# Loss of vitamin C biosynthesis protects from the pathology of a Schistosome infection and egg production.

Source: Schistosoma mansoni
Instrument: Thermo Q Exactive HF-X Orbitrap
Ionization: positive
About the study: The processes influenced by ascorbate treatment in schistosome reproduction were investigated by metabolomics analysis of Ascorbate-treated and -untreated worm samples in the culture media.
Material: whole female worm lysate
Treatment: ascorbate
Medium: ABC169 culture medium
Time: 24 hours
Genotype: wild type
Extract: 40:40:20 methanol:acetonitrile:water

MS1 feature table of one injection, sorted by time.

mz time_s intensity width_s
527.068 504 9.9e4 9
121.065 504 5.9e4 7
88.076 505 1.9e6 40
88.039 505 7.2e5 10
72.081 505 4.4e5 21
511.095 505 4.1e5 11
289.161 505 4.1e5 16
201.087 505 3.6e5 8
212.087 505 3.0e5 13
273.119 505 1.7e5 11
333.168 505 1.1e5 15
78.956 505 9.4e4 19
114.073 505 9.2e4 15
198.076 505 8.9e4 28
144.927 505 8.2e4 7
213.094 505 8.1e4 14
350.106 505 7.7e4 10
118.065 505 7.7e4 14
157.097 505 5.4e4 8
124.087 506 3.9e5 8
328.124 506 3.1e5 18
259.092 506 2.1e5 7
212.101 506 2.0e5 11
399.160 506 1.7e5 22
804.182 506 1.4e5 7
168.068 506 8.2e4 16
487.912 506 6.6e4 6
202.107 506 6.1e4 7
473.163 506 5.0e4 11
190.107 506 4.5e4 7
731.362 507 9.6e5 10
715.164 507 2.0e5 7
742.353 507 1.9e5 15
919.070 507 1.6e5 17
804.562 507 1.5e5 8
405.198 507 1.4e5 8
474.172 507 1.3e5 17
888.446 507 1.1e5 13
299.099 507 1.1e5 17
111.044 507 5.5e4 10
109.101 507 4.1e4 11
234.144 508 1.7e6 17
331.044 508 7.7e5 10
251.096 508 2.3e5 16
96.064 508 1.0e5 10
376.170 508 9.5e4 13
178.122 508 8.3e4 6
137.065 508 8.2e4 21
349.102 508 8.1e4 8
275.134 508 7.6e4 6
143.081 508 7.0e4 14
803.932 508 7.0e4 10
167.081 508 6.7e4 10
206.077 508 6.4e4 11
241.031 509 1.6e6 11
156.112 509 1.5e5 6
353.026 509 9.9e4 7
293.084 509 6.7e4 15
136.075 509 6.1e4 13
430.087 509 5.9e4 11
112.087 511 1.3e6 24
79.990 511 7.4e5 14
105.042 511 3.5e5 9
91.094 511 2.5e5 22
372.070 511 1.7e5 10
72.081 511 1.6e5 10
261.155 512 6.1e5 13
278.986 512 1.8e5 13
762.275 512 1.3e5 10
235.148 512 1.2e5 21
950.596 512 1.1e5 11
227.063 512 1.1e5 15
219.097 513 2.6e6 7
275.170 513 1.6e6 10
271.103 513 6.2e5 16
285.118 513 5.9e5 9
241.079 513 2.6e5 9
263.012 513 2.0e5 10
257.053 513 1.9e5 7
730.235 513 1.7e5 8
156.963 513 1.5e5 9
714.945 513 1.2e5 25
175.118 513 1.0e5 17
587.191 513 7.9e4 8
249.108 514 1.1e6 7
284.171 514 5.6e5 14
170.092 514 4.8e5 41
93.045 514 2.9e5 14
231.097 514 1.9e5 8
263.060 514 1.9e5 15
156.041 514 1.7e5 8
271.090 514 1.7e5 6
171.076 514 9.3e4 16
390.209 514 6.5e4 10
290.145 515 1.8e6 8
319.160 515 5.2e5 7
156.080 515 3.2e5 14
347.228 515 3.0e5 10
522.201 515 2.6e5 13
312.177 515 2.4e5 17
